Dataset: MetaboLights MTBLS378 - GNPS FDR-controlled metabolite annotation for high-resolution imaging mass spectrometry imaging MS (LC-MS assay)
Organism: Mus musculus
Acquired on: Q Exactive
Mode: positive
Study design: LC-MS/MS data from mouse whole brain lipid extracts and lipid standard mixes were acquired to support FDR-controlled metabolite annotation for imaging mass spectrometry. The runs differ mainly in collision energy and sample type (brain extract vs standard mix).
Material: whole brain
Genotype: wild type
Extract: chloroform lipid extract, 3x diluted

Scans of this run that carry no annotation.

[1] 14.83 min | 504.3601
504.360, 10000; 386.297, 375; 308.709, 312; 286.271, 260; 193.971, 252; 160.043, 219; 65.065, 225; 50.077, 241

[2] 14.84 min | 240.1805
195.123, 1191; 131.945, 685; 75.013, 671; 74.899, 571; 71.029, 10000

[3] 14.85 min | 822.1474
805.115, 5801; 733.079, 2874; 715.070, 10000; 683.007, 1348; 605.214, 634; 378.717, 649; 194.205, 678; 184.074, 4375; 176.880, 536; 94.125, 508; 81.075, 566; 62.995, 492

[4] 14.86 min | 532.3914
532.388, 2524; 434.384, 299; 387.303, 235; 138.988, 205; 74.097, 10000; 71.049, 2793

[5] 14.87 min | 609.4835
609.479, 1798; 592.459, 5884; 573.306, 1915; 462.322, 6289; 447.253, 530; 406.258, 763; 350.197, 10000; 319.798, 479; 294.133, 2036; 294.069, 518; 105.857, 438; 83.870, 465

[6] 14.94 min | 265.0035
265.004, 10000; 256.004, 7593; 241.988, 701; 71.053, 4426; 71.020, 247

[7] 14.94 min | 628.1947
593.158, 8897; 577.124, 3174; 521.118, 6190; 503.104, 1994; 393.051, 1893; 371.103, 10000; 304.977, 1690; 266.921, 1805

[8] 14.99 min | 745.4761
745.472, 10000; 723.482, 637; 646.409, 358; 228.125, 346; 202.813, 371; 184.074, 334; 102.069, 289; 90.963, 257; 72.073, 300; 71.065, 1311; 71.061, 3083

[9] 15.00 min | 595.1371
578.449, 697; 577.125, 4106; 548.200, 701; 505.086, 2198; 489.055, 10000; 481.421, 605; 371.102, 803; 355.070, 675; 299.063, 732; 297.083, 3472; 138.075, 668; 126.153, 537

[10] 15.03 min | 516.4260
516.426, 10000; 476.486, 660; 429.511, 883; 320.880, 610; 208.072, 639; 121.980, 593; 90.923, 541; 71.063, 4766; 71.058, 3223; 63.058, 467; 62.040, 528

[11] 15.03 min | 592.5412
592.543, 2014; 547.521, 10000; 491.093, 471; 466.551, 381; 414.806, 498; 322.332, 427; 294.134, 672; 293.015, 370; 286.003, 392; 255.208, 2549; 227.211, 398

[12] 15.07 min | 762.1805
762.173, 1124; 745.154, 514; 727.144, 9927; 723.590, 583; 711.112, 10000; 638.533, 363; 623.042, 1927; 613.352, 356; 579.104, 447; 489.052, 649; 354.707, 322; 307.002, 352; 298.800, 296; 239.096, 585; 206.985, 291; 131.152, 294

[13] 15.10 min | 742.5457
742.549, 10000; 723.524, 807; 552.332, 659; 411.685, 718; 184.074, 720; 52.996, 461

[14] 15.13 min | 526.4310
526.431, 10000; 509.404, 1130; 473.944, 268; 327.201, 2172; 301.774, 255; 262.783, 260; 202.863, 214; 180.140, 216

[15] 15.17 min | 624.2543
624.252, 10000; 519.141, 1899; 337.939, 491

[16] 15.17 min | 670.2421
670.242, 10000; 653.181, 335; 647.600, 369; 600.271, 354; 582.330, 374; 445.125, 348; 408.125, 327; 387.066, 351; 371.103, 1305; 343.408, 382; 258.057, 346; 120.124, 309; 50.920, 243

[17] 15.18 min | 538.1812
521.129, 987; 453.134, 471; 445.120, 852; 431.107, 519; 429.089, 6772; 381.046, 626; 371.101, 10000; 299.062, 856; 297.083, 3865; 241.074, 577; 223.064, 3792; 99.131, 461

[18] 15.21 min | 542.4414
542.441, 10000; 498.090, 117; 497.384, 1088; 452.885, 98; 367.248, 450; 255.122, 1217; 237.763, 95; 229.050, 92; 181.874, 81; 71.040, 748; 71.036, 501

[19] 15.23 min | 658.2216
658.222, 10000; 459.425, 580; 371.102, 1019; 175.986, 665; 55.011, 466

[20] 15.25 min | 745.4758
745.467, 10000; 708.990, 347; 184.074, 401; 96.712, 314; 87.761, 291; 74.597, 272; 71.493, 1478; 71.489, 1328; 71.257, 266; 68.500, 297; 60.818, 305

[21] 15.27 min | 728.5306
728.528, 2554; 711.503, 3301; 651.482, 5942; 618.411, 746; 595.697, 757; 595.416, 2922; 581.365, 1462; 539.357, 10000; 521.348, 3491; 427.232, 905; 409.223, 8608; 335.242, 630; 297.096, 7930; 112.121, 617

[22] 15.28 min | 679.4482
679.447, 10000; 623.384, 4102; 386.286, 295; 341.352, 436; 340.350, 969; 339.347, 481; 79.084, 232

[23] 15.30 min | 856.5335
856.536, 10000; 725.161, 579; 723.633, 807; 341.307, 711; 184.075, 2253; 129.854, 457; 84.999, 402

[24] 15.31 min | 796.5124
723.396, 1279; 656.604, 1045; 459.302, 1029; 345.813, 970; 245.880, 903; 200.151, 893; 184.074, 4124; 71.090, 10000; 71.085, 3282; 58.061, 776

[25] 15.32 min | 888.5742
752.016, 567; 723.539, 669; 385.273, 9017; 361.274, 10000; 354.896, 500; 315.384, 385; 184.074, 563

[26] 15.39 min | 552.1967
552.202, 356; 535.166, 286; 445.120, 10000; 436.956, 288; 436.793, 247; 429.089, 3389; 373.081, 279; 371.102, 6128; 355.071, 1318; 315.094, 1573; 313.114, 4727; 299.062, 1155; 297.083, 509; 281.051, 339; 223.064, 6919

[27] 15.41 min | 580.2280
580.227, 10000; 572.292, 856; 564.079, 1018; 562.519, 3594; 445.117, 1093; 246.727, 584; 179.906, 627; 172.056, 629; 149.110, 628; 101.890, 606; 76.008, 524; 70.993, 656

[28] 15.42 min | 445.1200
442.436, 501; 429.089, 10000; 389.177, 524; 359.029, 6733; 358.167, 427; 347.756, 379; 167.056, 364; 126.152, 370; 62.058, 311; 56.016, 304

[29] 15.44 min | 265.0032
265.004, 10000; 256.003, 7603; 241.988, 380; 220.041, 272; 71.935, 528; 71.931, 1655

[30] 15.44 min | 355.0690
355.070, 10000; 338.342, 1740; 337.725, 502; 229.775, 464; 223.007, 407; 192.879, 450; 157.910, 443; 66.085, 353

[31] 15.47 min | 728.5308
723.531, 1064; 711.500, 2123; 659.359, 706; 651.482, 8135; 614.466, 862; 581.370, 714; 539.359, 10000; 409.225, 4287; 353.158, 842; 351.722, 608; 297.098, 3398; 237.969, 637; 221.075, 691; 196.884, 627; 146.148, 662; 71.028, 2423; 71.024, 6343

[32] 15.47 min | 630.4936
630.491, 10000; 613.471, 1580; 483.332, 3159; 371.204, 2764; 259.081, 919; 241.071, 710; 240.735, 693; 63.890, 500

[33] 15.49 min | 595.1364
373.081, 1180; 371.101, 1229; 355.070, 4756; 299.062, 4480; 297.083, 10000; 281.052, 1030; 223.065, 1220

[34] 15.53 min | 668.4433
668.444, 10000; 623.386, 4033; 564.130, 285; 235.804, 287; 122.064, 247; 84.970, 222

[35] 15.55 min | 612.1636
612.164, 10000; 595.137, 5039; 579.106, 777; 563.075, 3813; 493.014, 300; 475.004, 2529; 418.996, 400; 400.986, 191; 373.081, 2201; 371.102, 2310; 359.030, 451; 355.070, 2637; 299.062, 3662; 297.083, 8433; 281.051, 794; 223.064, 950; 167.056, 403; 149.045, 263; 90.074, 228

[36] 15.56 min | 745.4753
745.474, 10000; 723.528, 448; 65.068, 307

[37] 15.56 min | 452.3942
246.932, 683; 239.149, 1240; 202.060, 762; 175.026, 555; 159.906, 613; 71.024, 10000; 57.021, 586

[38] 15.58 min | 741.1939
741.192, 413; 503.108, 10000; 429.089, 6152; 415.037, 538; 359.029, 432; 355.070, 2197; 299.062, 8569; 295.105, 290; 281.051, 1384; 239.095, 1591; 221.085, 459

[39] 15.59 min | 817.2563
799.564, 281; 782.556, 239; 723.540, 283; 354.723, 240; 206.075, 230; 191.072, 212; 184.074, 1014; 59.061, 10000

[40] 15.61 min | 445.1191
445.120, 4963; 429.089, 10000; 401.046, 315; 359.028, 3936; 341.021, 534; 249.874, 301; 223.943, 281; 156.002, 284; 98.866, 279; 71.050, 3989

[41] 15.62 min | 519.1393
519.139, 3811; 503.108, 7100; 415.035, 1836; 359.025, 294; 299.062, 10000; 297.081, 323; 281.051, 1140; 239.096, 538; 191.089, 275; 122.878, 297

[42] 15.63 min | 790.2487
790.248, 10000; 723.527, 499; 512.406, 428; 503.105, 657; 445.121, 1263; 429.088, 497; 404.821, 379; 371.395, 396; 371.102, 3032; 305.950, 357; 297.085, 362; 269.782, 380; 259.264, 372; 251.016, 362; 215.958, 290; 156.856, 323; 70.986, 272

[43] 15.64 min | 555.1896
448.119, 4478; 447.121, 1030; 446.120, 990; 374.100, 10000; 373.100, 5874; 372.102, 5059; 371.102, 1405; 300.083, 266; 299.081, 503; 298.084, 630; 241.094, 262; 240.097, 620; 239.096, 592; 225.061, 278; 224.065, 252; 223.065, 267

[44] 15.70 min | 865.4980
573.119, 1119; 515.751, 949; 444.846, 922; 196.919, 928; 184.074, 3416; 120.049, 719; 73.937, 751; 71.016, 10000

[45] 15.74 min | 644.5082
644.508, 10000; 626.490, 3127; 599.434, 1484; 581.430, 602; 546.525, 645; 520.822, 379; 469.383, 2805; 371.103, 492; 330.790, 356; 176.214, 311; 75.003, 290; 54.950, 294

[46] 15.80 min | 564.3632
564.366, 10000; 519.307, 4094; 426.432, 299; 71.020, 1649; 71.016, 2358; 55.907, 277

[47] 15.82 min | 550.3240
550.325, 10000; 542.642, 244; 505.106, 283; 140.047, 230; 98.896, 203; 62.928, 187

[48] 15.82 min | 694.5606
694.561, 5635; 597.562, 647; 531.403, 10000; 292.795, 595

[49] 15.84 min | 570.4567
570.458, 10000; 371.228, 1689; 336.258, 329; 237.078, 385; 93.957, 307

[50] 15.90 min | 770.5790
770.578, 10000; 751.438, 833; 630.620, 809; 598.493, 3687; 589.979, 849; 583.951, 820; 571.573, 781; 184.075, 674; 116.107, 804; 72.884, 2349

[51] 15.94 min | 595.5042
595.498, 1366; 559.075, 287; 550.440, 403; 505.086, 304; 491.146, 275; 435.069, 259; 353.007, 230; 312.219, 498; 297.081, 351; 294.207, 10000; 277.180, 442; 223.063, 299; 150.903, 207; 138.972, 218; 114.119, 220; 71.003, 3193; 70.999, 519
